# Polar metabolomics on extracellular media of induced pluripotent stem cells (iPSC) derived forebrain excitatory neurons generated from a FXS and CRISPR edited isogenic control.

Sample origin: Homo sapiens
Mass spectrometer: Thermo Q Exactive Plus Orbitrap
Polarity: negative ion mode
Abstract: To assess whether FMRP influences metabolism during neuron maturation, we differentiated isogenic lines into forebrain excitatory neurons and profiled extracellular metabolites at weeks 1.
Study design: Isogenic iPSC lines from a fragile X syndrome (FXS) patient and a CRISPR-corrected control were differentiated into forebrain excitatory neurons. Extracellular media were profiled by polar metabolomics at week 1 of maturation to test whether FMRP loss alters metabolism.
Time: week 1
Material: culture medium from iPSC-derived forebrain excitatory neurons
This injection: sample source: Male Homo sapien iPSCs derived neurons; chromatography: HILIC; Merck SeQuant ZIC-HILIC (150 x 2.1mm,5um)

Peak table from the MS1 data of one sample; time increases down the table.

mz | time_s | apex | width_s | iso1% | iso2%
146.046 | 813 | 6.0e4 | 16 | - | -
220.084 | 813 | 6.0e4 | 3 | - | -
227.068 | 813 | 5.7e4 | 3 | - | -
215.068 | 813 | 5.2e4 | 29 | - | -
155.045 | 813 | 4.3e4 | 41 | - | -
259.095 | 813 | 4.1e4 | 13 | - | -
107.933 | 813 | 4.0e4 | 16 | - | -
188.082 | 813 | 3.9e4 | 12 | - | -
268.096 | 813 | 3.9e4 | 4 | - | -
119.043 | 813 | 3.7e4 | 15 | - | -
95.060 | 813 | 3.7e4 | 35 | - | -
167.045 | 813 | 3.5e4 | 6 | - | -
110.071 | 813 | 3.4e4 | 16 | - | -
144.066 | 816 | 3.4e4 | 10 | - | -
139.062 | 816 | 3.3e4 | 12 | - | -
176.046 | 818 | 1.0e5 | 43 | - | -
117.045 | 818 | 5.9e4 | 22 | - | -
126.030 | 818 | 5.0e4 | 49 | - | -
164.065 | 818 | 4.4e4 | 35 | - | -
163.050 | 818 | 4.3e4 | 29 | - | -
117.055 | 818 | 3.9e4 | 26 | - | -
119.024 | 819 | 2.6e5 | 93 | - | -
116.024 | 819 | 2.5e5 | 35 | - | -
117.020 | 819 | 1.9e5 | 6 | - | -
200.094 | 819 | 1.4e5 | 15 | - | -
94.029 | 819 | 1.4e5 | 106 | - | -
151.050 | 819 | 1.2e5 | 59 | - | -
155.035 | 819 | 1.2e5 | 13 | - | -
200.057 | 819 | 1.2e5 | 46 | - | -
146.054 | 819 | 1.1e5 | 59 | - | -
148.062 | 819 | 9.6e4 | 33 | - | -
243.100 | 819 | 9.5e4 | 36 | - | -
229.084 | 819 | 9.2e4 | 5 | - | -
147.055 | 819 | 8.6e4 | 43 | - | -
162.030 | 819 | 7.9e4 | 93 | - | -
255.100 | 819 | 7.8e4 | 46 | - | -
123.030 | 819 | 7.7e4 | 32 | - | -
144.019 | 819 | 7.5e4 | 16 | - | -
212.057 | 819 | 7.2e4 | 67 | - | -
215.093 | 819 | 7.2e4 | 13 | - | -
244.084 | 819 | 6.9e4 | 6 | - | -
269.116 | 819 | 6.1e4 | 4 | - | -
197.058 | 819 | 5.8e4 | 4 | - | -
187.073 | 819 | 5.7e4 | 45 | - | -
197.083 | 819 | 5.5e4 | 22 | - | -
158.054 | 819 | 5.4e4 | 15 | - | -
164.057 | 819 | 5.0e4 | 20 | - | -
201.089 | 819 | 4.9e4 | 16 | - | -
141.020 | 819 | 4.8e4 | 7 | - | -
160.070 | 819 | 4.6e4 | 32 | - | -
181.051 | 819 | 4.5e4 | 7 | - | -
268.096 | 819 | 4.3e4 | 6 | - | -
186.067 | 819 | 4.1e4 | 28 | - | -
217.084 | 819 | 4.0e4 | 28 | - | -
208.062 | 819 | 3.9e4 | 10 | - | -
123.067 | 819 | 3.8e4 | 12 | - | -
231.100 | 819 | 3.8e4 | 4 | - | -
285.111 | 819 | 3.8e4 | 13 | - | -
189.089 | 819 | 3.7e4 | 10 | - | -
170.072 | 819 | 3.7e4 | 9 | - | -
195.067 | 819 | 3.6e4 | 25 | - | -
252.090 | 819 | 3.2e4 | 4 | - | -
273.111 | 819 | 3.2e4 | 23 | - | -
248.079 | 819 | 3.1e4 | 10 | - | -
265.085 | 819 | 3.1e4 | 7 | - | -
156.942 | 826 | 1.4e5 | 46 | - | -
218.104 | 828 | 3.5e4 | 9 | - | -
140.965 | 829 | 7.8e4 | 166 | - | -
230.068 | 829 | 6.0e4 | 10 | - | -
178.073 | 829 | 3.9e4 | 9 | - | -
215.057 | 829 | 3.8e4 | 10 | - | -
149.071 | 829 | 3.4e4 | 7 | - | -
83.013 | 829 | 3.3e4 | 19 | - | -
121.059 | 829 | 3.2e4 | 9 | - | -
82.945 | 831 | 1.8e5 | 190 | - | -
117.020 | 832 | 1.4e5 | 15 | - | -
100.003 | 832 | 5.4e4 | 72 | - | -
92.032 | 832 | 4.5e4 | 7 | - | -
72.992 | 832 | 4.5e4 | 7 | - | -
227.105 | 832 | 4.4e4 | 8 | - | -
97.003 | 832 | 4.1e4 | 15 | - | -
197.083 | 832 | 3.9e4 | 12 | - | -
141.066 | 832 | 3.7e4 | 17 | - | -
176.065 | 832 | 3.6e4 | 13 | - | -
174.030 | 832 | 3.6e4 | 7 | - | -
165.018 | 832 | 3.5e4 | 9 | - | -
164.065 | 832 | 3.3e4 | 6 | - | -
131.043 | 832 | 3.3e4 | 9 | - | -
178.062 | 834 | 1.1e5 | 35 | - | -
219.088 | 834 | 6.0e4 | 9 | - | -
104.024 | 834 | 5.4e4 | 7 | - | -
201.089 | 834 | 5.1e4 | 13 | - | -
76.003 | 834 | 5.1e4 | 7 | - | -
174.041 | 834 | 5.0e4 | 35 | - | -
119.035 | 834 | 4.2e4 | 16 | - | -
122.071 | 834 | 4.2e4 | 38 | - | -
239.068 | 834 | 4.0e4 | 29 | - | -
119.043 | 834 | 3.6e4 | 9 | - | -
182.056 | 834 | 3.4e4 | 6 | - | -
242.068 | 834 | 3.4e4 | 9 | - | -
